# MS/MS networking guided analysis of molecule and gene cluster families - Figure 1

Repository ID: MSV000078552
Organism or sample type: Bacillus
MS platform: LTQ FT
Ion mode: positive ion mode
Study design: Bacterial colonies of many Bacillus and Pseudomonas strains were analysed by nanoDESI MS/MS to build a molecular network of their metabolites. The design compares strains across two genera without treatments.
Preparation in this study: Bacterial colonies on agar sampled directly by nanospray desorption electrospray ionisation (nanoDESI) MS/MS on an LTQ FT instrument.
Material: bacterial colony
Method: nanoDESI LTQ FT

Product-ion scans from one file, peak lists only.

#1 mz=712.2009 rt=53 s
695.5887 : 73, 694.4550 : 249,
693.4689 : 225, 692.4678 : 87,
676.4616 : 28, 675.4211 : 40,
668.2538 : 50, 667.3555 : 131,
652.3057 : 28, 650.3527 : 29,
623.3649 : 30, 594.4291 : 58,
592.1624 : 106, 591.1426 : 33,
565.1899 : 86, 564.2575 : 32,
549.2461 : 33, 543.2570 : 485,
528.4560 : 33, 527.2916 : 1000,
445.2220 : 134, 403.1775 : 40,
370.1860 : 44, 369.0504 : 55,
368.2510 : 35, 223.1166 : 45,
208.0916 : 393, 207.1661 : 36

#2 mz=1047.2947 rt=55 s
1030.3877 : 113, 1029.6412 : 296,
1028.9208 : 260, 1027.9857 : 245,
1019.7670 : 151, 1018.8733 : 105,
1016.6051 : 95, 987.1655 : 94,
974.6975 : 219, 973.5902 : 271,
948.5038 : 114, 947.6859 : 179,
934.6488 : 187, 933.5988 : 200,
932.7911 : 101, 816.4188 : 259,
803.5609 : 500, 802.4081 : 1000,
801.5264 : 198, 724.6115 : 263,
723.4900 : 610, 710.4623 : 139,
709.5837 : 245, 708.6748 : 212,
707.8889 : 101, 610.5956 : 133,
543.3297 : 474, 479.3571 : 106

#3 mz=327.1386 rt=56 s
310.3073 : 395, 309.1700 : 921,
308.1880 : 1000, 291.2492 : 159,
290.2768 : 122, 282.2461 : 165,
281.0467 : 229, 280.1750 : 189,
267.0800 : 177, 266.1147 : 126,
264.0879 : 147, 258.9809 : 331,
254.2058 : 155, 251.1462 : 225,
243.1473 : 134, 242.1014 : 613,
237.1536 : 202, 230.2171 : 237,
229.2867 : 189, 227.2437 : 172,
226.2687 : 556, 213.1967 : 251,
180.9779 : 315, 180.1165 : 779,
167.0822 : 134, 158.1444 : 261,
156.1577 : 601, 140.1596 : 198

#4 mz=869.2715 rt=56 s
865.7351 : 46, 850.5616 : 46,
849.3860 : 414, 848.3662 : 600,
847.4137 : 264, 830.4513 : 65,
822.4415 : 58, 821.7233 : 87,
808.3903 : 184, 807.2781 : 1000,
795.0712 : 79, 774.4919 : 61,
773.4515 : 147, 747.1630 : 76,
738.3948 : 50, 718.9932 : 52,
706.3046 : 65, 705.2458 : 869,
702.3674 : 71, 687.3016 : 206,
686.6240 : 76, 684.4465 : 105,
660.1431 : 46, 642.1713 : 145,
603.5673 : 61, 586.2494 : 73,
543.2493 : 126, 525.3196 : 120

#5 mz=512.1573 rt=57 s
495.4060 : 118, 494.4555 : 445,
493.3638 : 1000, 475.2181 : 92,
468.3971 : 150, 467.2224 : 98,
465.0691 : 88, 455.5331 : 84,
453.3051 : 74, 451.4944 : 86,
438.2286 : 74, 437.0281 : 226,
428.2362 : 77, 426.7327 : 222,
413.3529 : 86, 398.4157 : 115,
397.2079 : 79, 396.3083 : 123,
392.2133 : 117, 384.3620 : 100,
383.2702 : 117, 365.2170 : 73,
349.3887 : 110, 331.3885 : 78,
314.0451 : 100, 305.2601 : 151,
286.3087 : 91, 246.2899 : 84

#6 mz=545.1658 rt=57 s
536.3975 : 80, 535.1736 : 99,
529.2770 : 98, 528.2783 : 240,
527.3694 : 428, 526.3544 : 509,
525.5496 : 116, 509.3059 : 83,
501.5780 : 95, 500.3912 : 75,
499.3512 : 89, 498.2679 : 92,
488.4875 : 85, 485.2362 : 96,
484.0172 : 100, 471.0652 : 92,
470.1346 : 92, 461.8314 : 77,
461.0113 : 273, 460.1038 : 234,
447.4058 : 83, 431.7150 : 92,
417.3123 : 84, 413.3222 : 161,
383.2981 : 93, 366.2239 : 124,
365.1350 : 1000, 363.9785 : 86

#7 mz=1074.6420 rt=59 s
1057.7183 : 37, 1056.6536 : 107,
1047.8353 : 29, 1046.6685 : 148,
1030.7698 : 26, 1003.6500 : 55,
1002.7111 : 195, 986.8007 : 29,
976.6693 : 33, 962.6495 : 79,
961.6926 : 311, 961.0287 : 48,
943.5071 : 23, 931.5947 : 33,
848.4983 : 44, 831.5198 : 199,
830.5303 : 1000, 759.6447 : 26,
758.5315 : 172, 733.6134 : 35,
732.5691 : 54, 724.4602 : 88,
723.4902 : 640, 715.5557 : 26,
687.5604 : 32, 634.5907 : 30,
610.4403 : 109, 479.3050 : 165

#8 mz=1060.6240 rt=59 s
1043.5708 : 70, 1042.7024 : 119,
1033.7161 : 101, 1032.7325 : 168,
1031.9324 : 97, 989.7996 : 156,
988.6676 : 267, 962.7805 : 107,
961.7605 : 111, 948.6910 : 211,
947.6157 : 325, 946.8236 : 159,
831.4781 : 116, 830.4724 : 202,
817.5372 : 396, 816.5322 : 1000,
815.7247 : 335, 814.4005 : 83,
745.4709 : 98, 744.6494 : 148,
743.6775 : 68, 724.6027 : 164,
723.4727 : 674, 709.4733 : 160,
708.4998 : 202, 707.5762 : 94,
610.4097 : 168, 479.3129 : 217

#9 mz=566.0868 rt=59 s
549.3484 : 50, 548.3967 : 117,
547.5743 : 70, 546.8174 : 20,
536.3000 : 22, 522.3105 : 49,
521.3562 : 44, 469.2015 : 37,
465.4232 : 19, 453.2081 : 42,
451.3134 : 21, 450.1809 : 22,
449.0486 : 70, 448.2480 : 23,
445.2943 : 18, 438.3333 : 25,
437.1615 : 24, 420.1233 : 37,
419.1685 : 21, 403.1745 : 29,
385.2503 : 25, 382.4334 : 27,
359.0592 : 45, 341.1470 : 42,
262.0800 : 21, 242.2091 : 26,
224.0881 : 1000, 223.2289 : 112

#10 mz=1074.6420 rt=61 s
1058.6819 : 90, 1057.7041 : 133,
1056.6971 : 68, 1048.7053 : 96,
1047.6870 : 167, 1046.6549 : 76,
1004.7328 : 118, 1003.7014 : 187,
1002.7422 : 111, 977.6930 : 72,
963.5692 : 225, 962.6345 : 360,
961.6874 : 185, 833.5594 : 72,
832.5449 : 528, 831.5625 : 1000,
830.5951 : 801, 760.5886 : 67,
759.6138 : 135, 758.5831 : 108,
725.5642 : 267, 724.6016 : 537,
723.5627 : 608, 611.5031 : 80,
610.5123 : 122, 481.3872 : 59,
480.3749 : 112, 479.3658 : 206

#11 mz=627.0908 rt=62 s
610.3083 : 192, 609.3019 : 676,
608.2863 : 1000, 582.3789 : 233,
564.3568 : 138, 513.4342 : 193,
511.4857 : 189, 479.1649 : 317,
470.9837 : 130, 468.9571 : 214,
467.3602 : 271, 465.0351 : 164,
458.2307 : 159, 457.2746 : 141,
455.0952 : 257, 453.0649 : 511,
442.0915 : 141, 441.1555 : 268,
438.7038 : 153, 437.0501 : 321,
435.4345 : 126, 421.2364 : 369,
419.2182 : 151, 414.1388 : 178,
402.9954 : 137, 382.9028 : 265,
246.1017 : 228, 212.9826 : 749

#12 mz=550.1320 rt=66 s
534.1605 : 293, 533.1956 : 534,
532.1782 : 488, 531.0516 : 418,
507.3126 : 201, 506.2707 : 143,
505.3005 : 164, 489.2774 : 144,
483.0876 : 146, 476.5734 : 118,
467.2068 : 126, 460.2235 : 121,
453.1478 : 357, 430.2143 : 113,
423.2156 : 853, 422.2571 : 129,
421.2278 : 116, 404.1043 : 208,
403.3156 : 127, 387.3619 : 139,
370.2561 : 133, 359.1133 : 125,
358.3611 : 107, 343.2275 : 106,
342.3997 : 146, 336.0856 : 135,
208.1763 : 1000, 207.1249 : 120
